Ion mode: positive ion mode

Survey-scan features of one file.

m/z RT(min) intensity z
141.982 13.50 3.5e1 -
183.959 13.50 3.1e1 -
615.401 13.52 4.4e1 -
244.885 13.52 2.3e1 -
599.398 13.53 3.7e1 -
102.504 13.54 2.6e1 -
114.956 13.56 2.3e1 -
140.987 13.56 9.5e1 -
633.413 13.56 5.3e1 -
614.471 13.56 2.4e1 -
607.259 13.57 6.1e1 -
186.979 13.57 5.4e1 -
634.408 13.57 4.1e1 -
655.261 13.57 3.7e1 -
106.905 13.57 3.2e1 -
383.255 13.58 3.3e1 -
425.209 13.58 2.5e1 -
133.930 13.58 2.4e1 -
114.959 13.58 2.3e1 -
600.424 13.59 2.8e1 -
599.407 13.60 4.1e1 -
617.411 13.60 3.7e1 -
144.977 13.60 2.9e1 -
779.535 13.61 2.9e1 -
223.985 13.62 4.2e1 -
608.258 13.62 3.1e1 -
752.508 13.66 5.1e1 -
607.270 13.67 6.3e1 -
183.961 13.67 2.6e1 -
653.381 13.67 2.3e1 -
524.362 13.67 4.0e1 -
655.269 13.67 3.6e1 -
757.461 13.69 2.8e1 -
328.262 13.70 2.4e1 -
391.275 13.71 4.3e1 -
615.394 13.71 3.7e1 -
662.431 13.72 2.9e1 -
102.505 13.72 2.3e1 -
524.369 13.72 3.2e1 -
141.981 13.74 3.0e1 -
336.315 13.74 2.8e1 -
103.958 13.74 2.3e1 -
639.259 13.75 4.6e1 -
112.515 13.76 3.7e1 -
280.263 13.77 4.2e1 -
144.981 13.78 2.9e1 -
284.904 13.79 3.7e1 -
656.279 13.79 2.7e1 -
673.418 13.79 2.3e1 -
140.992 13.80 8.4e1 -
244.882 13.81 2.8e1 -
752.495 13.82 7.1e1 -
381.235 13.82 2.4e1 -
649.402 13.82 2.3e1 -
145.952 13.83 5.2e1 -
382.234 13.83 2.3e1 -
615.402 13.83 6.4e1 -
617.419 13.83 6.4e1 -
635.422 13.83 2.4e1 -
328.257 13.84 2.5e1 1
245.879 13.85 4.8e1 -
114.955 13.85 2.4e1 -
633.406 13.86 7.4e1 1
223.985 13.86 3.5e1 -
280.259 13.86 3.1e1 -
497.245 13.86 3.0e1 -
631.396 13.86 2.5e1 -
443.328 13.86 2.3e1 -
715.195 13.86 2.3e1 -
600.404 13.87 3.6e1 -
753.502 13.87 3.5e1 -
145.954 13.88 5.7e1 -
133.972 13.88 2.4e1 -
284.910 13.89 3.3e1 -
673.411 13.89 2.8e1 -
732.546 13.89 2.6e1 -
570.477 13.89 2.4e1 -
614.472 13.89 3.2e1 -
753.487 13.91 3.4e1 -
184.985 13.93 7.6e1 -
391.279 13.93 3.4e1 -
144.978 13.93 2.6e1 -
297.081 13.93 2.4e1 -
355.279 13.94 6.0e1 -
223.981 13.94 3.1e1 -
382.238 13.94 2.7e1 -
712.446 13.96 5.4e1 1
142.989 13.97 2.5e1 -
186.980 13.99 3.8e1 -
672.411 14.00 5.8e1 -
781.545 14.00 4.0e1 -
391.271 14.00 3.3e1 -
634.406 14.00 3.1e1 -
655.404 14.00 2.4e1 -
713.441 14.00 2.7e1 -
753.480 14.02 4.7e1 -
337.143 14.02 3.8e1 -
108.906 14.02 2.8e1 -
183.962 14.03 2.4e1 -
335.148 14.04 8.5e1 -
